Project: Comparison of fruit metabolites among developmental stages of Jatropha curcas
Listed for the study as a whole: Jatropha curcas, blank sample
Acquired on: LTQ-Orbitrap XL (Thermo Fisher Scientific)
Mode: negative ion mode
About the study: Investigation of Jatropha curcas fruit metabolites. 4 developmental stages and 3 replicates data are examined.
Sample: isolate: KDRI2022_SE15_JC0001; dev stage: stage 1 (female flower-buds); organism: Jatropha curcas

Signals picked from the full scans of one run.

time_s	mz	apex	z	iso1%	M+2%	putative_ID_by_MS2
2370	309.206	1.6e7	1	20	1
2383	311.222	5.6e6	1	16	2
2391	160.956	3.3e6	-	-	-
2402	309.206	3.1e6	1	17	1
2409	908.544	1.5e7	1	47	11
2409	898.515	3.5e6	1	42	23
2409	862.539	2.4e6	1	44	13
2409	1211.648	1.3e6	1	69	27
2411	832.528	2.0e6	1	39	9
2413	1346.818	1.4e6	1	75	34
2416	311.222	2.0e6	1	16	-
2418	699.379	1.5e6	1	34	10
2425	483.271	3.2e7	1	23	2	C22H44O9P-
2425	967.550	1.5e6	1	49	14
2429	476.277	6.4e6	1	21	2
2436	527.284	2.0e6	1	30	4
2438	562.313	3.8e6	1	27	3
2446	997.584	1.3e6	1	49	19
2448	559.310	1.3e7	1	29	4
2469	577.267	1.4e7	1	28	4
2469	311.222	6.7e6	1	18	2
2470	520.266	3.6e6	1	22	3
2475	699.379	1.3e6	1	34	8
2486	559.311	2.8e6	1	26	4
2486	409.235	1.9e6	1	17	-
2491	291.196	1.3e6	1	18	-
2495	311.222	1.5e6	1	16	-
2500	220.959	3.7e6	-	-	-
2502	160.956	3.5e6	-	-	-
2505	293.211	2.8e6	1	17	-
2509	160.956	3.5e6	-	-	-
2516	311.222	1.4e6	1	18	-
2518	162.953	2.3e6	-	-	-
2518	207.059	2.2e6	-	-	-
2523	293.211	4.8e6	1	18	-
2531	595.287	2.5e7	1	29	4
2559	160.956	3.6e6	-	-	-
2582	529.300	2.2e6	1	27	4
2603	561.326	1.5e6	1	29	4
2610	160.956	3.7e6	-	-	-
2610	162.953	2.4e6	-	-	-
2621	537.081	4.2e6	1	31	4
2623	162.953	2.4e6	-	-	-
2632	295.227	4.1e6	1	18	1
2649	483.271	1.4e6	1	22	2
2658	160.956	3.5e6	-	-	-
2661	409.235	4.5e6	1	17	1
2683	160.956	3.7e6	-	-	-
2684	162.953	2.4e6	-	-	-
2702	579.282	3.2e6	1	26	4
2706	564.329	6.3e6	1	28	-
2720	160.956	3.9e6	-	-	-
2720	162.953	2.5e6	-	-	-
2727	265.147	3.0e6	1	12	4
2759	162.953	2.4e6	-	-	-
2778	431.219	2.3e7	1	22	2
2778	863.446	2.6e6	1	39	11
2778	152.996	2.1e6	1	2	-
2781	780.328	2.1e6	-	-	-
2785	297.152	1.3e6	1	16	3
2795	160.956	3.7e6	-	-	-
2795	162.953	2.5e6	-	-	-
2800	160.956	3.9e6	-	-	-
2850	269.211	5.1e6	1	16	1
2873	431.219	3.4e6	-	-	-
2889	473.281	2.7e6	1	28	4
2919	160.956	3.9e6	-	-	-
2922	311.168	2.9e6	1	17	3
2925	555.282	8.1e6	1	27	4
2946	160.956	3.8e6	-	-	-
2957	309.173	1.6e6	1	17	-
2977	311.168	2.2e6	-	-	-
3005	677.548	3.2e6	1	39	32
3007	1178.427	1.9e6	1	54	23
3007	697.210	1.6e6	1	33	-
3019	160.956	4.7e6	1	5	70
3021	687.576	4.8e6	1	38	3
3021	220.959	4.1e6	-	-	-
3059	160.956	3.5e6	-	-	-
3062	311.168	2.1e6	1	18	5
3098	162.953	2.4e6	-	-	-
3111	160.956	3.7e6	-	-	-
3112	573.322	1.7e6	-	-	-
3134	160.956	3.4e6	-	-	-
3143	162.953	2.4e6	-	-	-
3170	160.956	3.5e6	-	-	-
3198	751.566	1.6e6	-	-	-
3210	160.956	3.6e6	-	-	-
3241	162.953	2.3e6	-	-	-
3270	990.680	3.3e6	-	-	-
3279	991.683	2.0e6	-	-	-
3293	160.956	3.0e6	-	-	-
3315	160.956	3.3e6	-	-	-
3330	861.540	1.5e6	-	-	-
3331	160.956	3.4e6	-	-	-
3331	162.953	2.3e6	-	-	-
3367	160.956	3.5e6	-	-	-
3389	160.956	3.5e6	-	-	-
3391	1064.698	1.4e6	-	-	-
3415	761.595	2.8e6	1	43	-
